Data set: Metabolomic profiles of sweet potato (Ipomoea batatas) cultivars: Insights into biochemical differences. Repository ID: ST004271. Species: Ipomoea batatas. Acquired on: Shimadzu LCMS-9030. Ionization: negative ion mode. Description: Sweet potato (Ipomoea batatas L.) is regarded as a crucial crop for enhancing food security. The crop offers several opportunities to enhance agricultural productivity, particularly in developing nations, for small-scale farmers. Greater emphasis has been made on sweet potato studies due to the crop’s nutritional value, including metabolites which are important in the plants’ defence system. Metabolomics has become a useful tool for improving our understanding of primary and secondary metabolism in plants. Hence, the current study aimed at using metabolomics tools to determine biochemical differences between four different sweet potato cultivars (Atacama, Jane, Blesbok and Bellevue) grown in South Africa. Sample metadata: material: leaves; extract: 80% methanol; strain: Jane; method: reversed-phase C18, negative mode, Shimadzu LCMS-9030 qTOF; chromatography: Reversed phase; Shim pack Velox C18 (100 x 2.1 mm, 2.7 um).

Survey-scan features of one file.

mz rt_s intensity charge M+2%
449.8615 468 1.4e3 - -
696.3259 468 1.3e3 - -
450.5901 468 1.2e3 - -
446.6463 468 1.1e3 - -
448.7170 468 4.4e3 - -
448.4670 468 4.2e3 - -
450.0686 468 2.0e3 - -
444.2187 468 1.2e3 - -
446.6927 468 1.2e3 - -
449.6614 469 3.5e3 - -
445.3870 469 2.1e3 2 -
422.0043 469 1.6e3 - -
447.0142 469 1.3e3 - -
446.7480 469 1.2e3 - -
450.6436 469 1.2e3 - -
445.7290 469 1.1e3 - -
448.9147 469 2.6e3 - -
449.8044 469 1.4e3 - -
443.8374 469 1.1e3 - -
568.1506 469 3.6e3 - -
445.4926 469 1.2e3 - -
448.9913 469 2.8e3 - -
450.1710 469 1.5e3 3 -
653.3030 469 1.3e3 - -
444.9402 469 1.2e3 - -
449.6906 469 2.7e3 - -
896.6644 469 2.2e3 - -
445.1314 469 1.5e3 - -
869.6708 469 1.4e3 - -
421.8202 469 1.2e3 - -
920.5048 469 1.1e3 - -
546.1805 470 2.5e3 - -
615.1658 470 1.8e3 1 -
374.1324 470 1.7e3 - -
445.4066 470 1.6e3 - -
355.1588 470 1.6e3 - -
569.1549 470 1.5e3 - -
870.6545 470 1.4e3 - -
448.5133 470 4.4e3 - -
991.4063 470 2.4e3 - -
445.3283 470 1.6e3 - -
279.3115 470 1.3e3 - -
421.9569 470 3.1e3 - -
978.4363 470 2.4e3 - -
952.4213 470 2.0e3 - -
563.1722 470 1.9e3 - -
446.1495 470 1.5e3 - -
445.0317 470 1.4e3 - -
446.7228 470 1.3e3 - -
895.6368 470 1.2e3 - -
448.4869 470 2.7e3 - -
445.1933 471 2.0e3 - -
421.5949 471 1.8e3 - -
445.3777 471 1.5e3 - -
448.8566 471 4.4e3 - -
422.3886 471 2.0e3 - -
445.1105 471 1.7e3 - -
992.4093 471 1.3e3 1 -
446.9146 471 1.3e3 - -
870.6159 471 1.2e3 - -
647.1037 471 1.1e3 - -
449.7475 471 2.7e3 - -
421.8578 471 3.1e3 - -
421.7932 471 3.0e3 - -
184.9809 471 1.8e3 - -
445.7056 471 1.2e3 - -
421.9001 472 2.7e3 - -
445.0014 472 1.7e3 - -
422.0295 472 1.7e3 - -
447.6198 472 3.7e3 - -
869.6476 472 2.6e3 - -
421.5376 472 2.3e3 - -
253.2173 472 2.1e3 - -
422.1963 472 1.5e3 - -
422.0522 473 2.4e3 - -
423.4655 473 1.7e3 2 -
445.4446 473 1.5e3 - -
953.4261 473 1.4e3 - -
551.1803 473 1.2e3 - -
447.4745 473 3.6e3 - -
421.3475 473 3.0e3 - -
519.1677 473 2.6e3 - -
421.6404 473 2.0e3 - -
422.1759 473 2.2e3 - -
421.5017 473 2.2e3 - -
421.1712 473 1.6e3 - -
547.4312 473 1.1e3 - -
869.6308 474 1.5e3 - -
445.3297 474 1.2e3 - -
421.7464 474 3.0e3 - -
423.0497 474 1.9e3 - -
519.2139 474 2.5e3 1 -
422.8967 474 1.2e3 - -
422.0003 474 2.1e3 - -
422.1203 474 1.4e3 - -
547.4217 475 1.5e3 - -
184.9819 475 1.9e3 - -
601.1868 475 1.8e3 - -
447.1643 475 4.0e3 - -
422.1711 475 1.9e3 - -
